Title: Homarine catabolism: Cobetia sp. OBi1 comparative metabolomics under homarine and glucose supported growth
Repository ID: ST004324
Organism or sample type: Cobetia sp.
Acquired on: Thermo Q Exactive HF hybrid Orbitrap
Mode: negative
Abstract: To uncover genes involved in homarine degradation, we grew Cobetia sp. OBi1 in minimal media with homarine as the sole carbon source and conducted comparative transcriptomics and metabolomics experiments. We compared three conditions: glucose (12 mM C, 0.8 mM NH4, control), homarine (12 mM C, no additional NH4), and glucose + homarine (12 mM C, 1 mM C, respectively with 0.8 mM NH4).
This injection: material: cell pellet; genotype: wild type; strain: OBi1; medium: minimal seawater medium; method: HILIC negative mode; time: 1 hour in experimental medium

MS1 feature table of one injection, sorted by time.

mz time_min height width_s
85.040 1.49 3.1e4 6
309.171 1.49 3.1e4 6
138.030 1.49 3.1e4 7
112.039 1.49 3.0e4 11
474.287 1.49 3.0e4 18
293.176 1.51 2.7e5 10
241.144 1.51 1.4e5 6
197.154 1.51 8.9e4 8
277.181 1.51 4.2e4 8
271.228 1.51 3.0e4 8
242.070 1.53 5.6e4 4
201.149 1.53 5.4e4 8
313.079 1.53 3.1e4 7
185.154 1.54 1.9e5 7
76.987 1.54 1.7e5 8
104.024 1.54 5.0e4 9
225.186 1.54 3.2e4 5
236.105 1.54 3.2e4 10
190.073 1.54 3.2e4 7
187.133 1.56 1.5e5 9
229.144 1.56 9.3e4 7
401.088 1.56 8.5e4 8
213.149 1.56 7.7e4 9
183.138 1.56 6.1e4 9
174.078 1.56 3.7e4 6
413.197 1.56 3.6e4 4
103.998 1.56 3.6e4 55
233.155 1.56 3.1e4 7
136.051 1.58 1.8e5 7
118.991 1.58 1.4e5 4
66.009 1.58 1.3e5 9
159.067 1.58 1.1e5 8
108.019 1.58 8.9e4 7
253.144 1.58 8.8e4 9
169.123 1.58 6.3e4 8
247.072 1.58 5.9e4 11
165.077 1.58 3.9e4 10
160.062 1.58 3.6e4 6
135.030 1.58 3.6e4 7
173.118 1.59 2.6e5 6
